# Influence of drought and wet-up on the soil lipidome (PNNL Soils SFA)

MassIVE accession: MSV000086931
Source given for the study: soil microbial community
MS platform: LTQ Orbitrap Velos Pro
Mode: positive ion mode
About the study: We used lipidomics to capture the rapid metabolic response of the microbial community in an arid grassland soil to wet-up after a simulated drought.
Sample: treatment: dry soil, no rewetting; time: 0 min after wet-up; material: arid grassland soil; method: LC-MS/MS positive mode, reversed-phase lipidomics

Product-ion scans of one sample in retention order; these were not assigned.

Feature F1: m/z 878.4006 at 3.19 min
172.9827|472 258.9659|520 344.9694|669 431.0635|413 517.1824|137 818.4232|180 842.6438|154 859.7751|184 860.5380|999 861.5074|238

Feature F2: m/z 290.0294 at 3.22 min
229.0721|92 231.1497|90 245.1989|111 253.1190|91 255.1709|153 258.1840|80 261.1587|89 271.1320|715 272.1543|999 273.1762|714

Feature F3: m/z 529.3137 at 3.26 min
331.2380|62 333.2035|85 349.1560|144 351.1878|101 437.3224|79 469.2138|89 477.3451|117 493.2696|358 495.4025|226 511.2821|999

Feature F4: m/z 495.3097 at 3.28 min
133.1009|145 135.1165|254 343.1894|145 393.2412|407 407.2567|125 411.2520|299 449.3046|121 459.2889|272 477.3001|999 495.3123|973

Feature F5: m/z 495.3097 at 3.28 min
341.1833|32 393.2111|66 407.2343|32 411.2471|104 435.1722|46 439.2459|32 449.2676|41 459.2429|114 467.3338|39 477.2562|999

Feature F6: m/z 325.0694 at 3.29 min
265.1904|132 267.1747|157 269.1226|82 279.2479|59 289.1688|105 293.0784|74 297.1843|63 306.1782|154 307.1439|999 308.1732|109

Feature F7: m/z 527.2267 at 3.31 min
153.0718|93 161.1182|52 171.0231|70 313.1249|91 331.1374|146 349.1451|597 467.2749|43 491.3143|73 509.2099|999 510.1462|51

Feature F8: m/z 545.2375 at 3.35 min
367.1971|47 477.2913|46 485.2535|135 491.2915|39 499.3496|42 509.3263|206 513.2589|47 526.5816|159 527.3320|999 528.3453|115

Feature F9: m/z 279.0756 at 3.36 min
193.0547|52 219.1306|52 221.0760|94 223.0296|241 233.1363|69 237.0558|52 243.1583|167 260.2258|58 261.1443|999 262.1588|52

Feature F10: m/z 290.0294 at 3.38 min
189.9248|73 204.1747|73 245.2842|71 247.1273|71 248.1146|96 255.2799|204 262.1769|72 271.1849|233 272.1391|817 273.1552|999

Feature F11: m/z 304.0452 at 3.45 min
183.1740|283 256.2265|6 284.0388|27 286.0603|26 304.0457|999

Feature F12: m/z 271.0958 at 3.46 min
113.0658|103 211.1360|141 215.1172|89 225.1212|145 229.0977|203 235.1176|144 243.1880|170 252.1395|158 253.1012|999 254.1028|517

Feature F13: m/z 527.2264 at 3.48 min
153.0147|117 160.9766|61 171.0422|88 313.0839|103 331.1319|205 349.1246|720 491.2822|74 508.5394|89 509.2582|999 510.3110|41

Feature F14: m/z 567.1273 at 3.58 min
436.3101|61 454.3150|486 468.3477|155 499.2433|61 507.2548|151 531.3425|148 539.4186|137 548.3287|308 549.3484|999 550.3447|133

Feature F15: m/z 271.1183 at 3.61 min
197.0757|53 211.0984|123 213.1550|71 225.1094|67 229.1492|195 235.0653|112 239.0835|70 243.0403|221 253.0160|999 254.1177|125

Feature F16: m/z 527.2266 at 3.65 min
153.0301|147 161.0219|79 171.0280|141 313.1000|120 331.1025|251 349.1188|607 491.2229|74 508.5931|72 509.2614|999 510.2881|57

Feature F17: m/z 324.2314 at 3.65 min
221.0754|74 278.1664|99 288.2250|69 289.1736|89 292.1609|81 305.2715|147 306.1122|999 307.0980|449 310.1313|95 324.2274|148

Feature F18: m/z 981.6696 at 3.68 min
482.3996|89 553.4111|75 595.4799|193 613.5427|47 624.4808|131 666.5333|192 737.5814|834 755.5272|70 850.6434|999 963.6852|151

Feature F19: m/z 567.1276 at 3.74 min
436.4009|74 454.3339|451 468.3227|79 499.3310|79 507.3035|103 531.3668|172 539.3932|87 548.4247|390 549.3568|999 550.3751|109

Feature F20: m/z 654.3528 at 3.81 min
312.1385|999 313.2031|98 326.2322|58 541.4105|53 618.4826|103 619.4417|55 626.4973|88 635.5606|82 636.4632|881 637.4232|251

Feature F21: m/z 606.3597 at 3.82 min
394.1831|180 408.2482|144 493.3153|416 507.2715|999 530.4138|199 535.3448|251 561.3917|153 578.3990|808 588.3806|404 589.3766|148

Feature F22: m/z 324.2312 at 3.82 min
190.0802|47 222.0700|72 226.0879|42 278.2241|43 288.1178|100 289.1634|83 292.1580|88 296.2061|82 306.1290|999 307.1108|475

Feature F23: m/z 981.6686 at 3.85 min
482.3747|77 553.3615|73 595.4380|192 624.4500|128 666.4879|201 737.5231|802 755.5965|59 850.6331|999 851.6605|72 963.5846|219

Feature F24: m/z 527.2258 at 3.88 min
153.0669|55 170.9926|64 279.0791|109 331.1877|116 349.1379|956 467.1606|66 491.3175|129 508.4350|110 509.3064|999 510.2872|62

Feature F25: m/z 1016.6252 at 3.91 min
592.4558|50 600.4474|19 643.4081|264 661.3796|999 675.4803|28 679.4402|24 851.5081|39 980.7068|30 998.5942|359 999.6945|38

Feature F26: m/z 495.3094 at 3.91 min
133.1008|281 135.1165|419 161.0594|186 341.1743|248 343.1897|238 393.2415|421 411.2522|303 459.2890|414 477.3004|850 495.3140|999

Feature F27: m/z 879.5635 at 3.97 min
256.1652|888 298.2120|513 327.2020|940 369.2488|856 395.2643|740 398.2386|913 440.2858|966 466.3017|765 511.3229|999 582.3599|630

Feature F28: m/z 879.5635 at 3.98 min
582.3652|147 624.4012|160 653.4013|134 695.4609|291 737.4977|343 766.5298|999 808.5231|461 834.6080|267 851.5758|350 861.5479|989

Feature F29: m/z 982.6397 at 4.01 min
296.1964|272 328.2473|286 356.2428|295 397.2433|285 425.2643|587 496.3114|286 510.3573|277 538.3481|378 591.3856|410 609.3959|999

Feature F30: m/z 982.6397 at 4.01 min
558.4143|33 591.4695|18 609.4888|234 627.4503|999 628.4243|19 737.5684|20 738.6077|22 850.7068|25 851.6529|50 964.6168|159
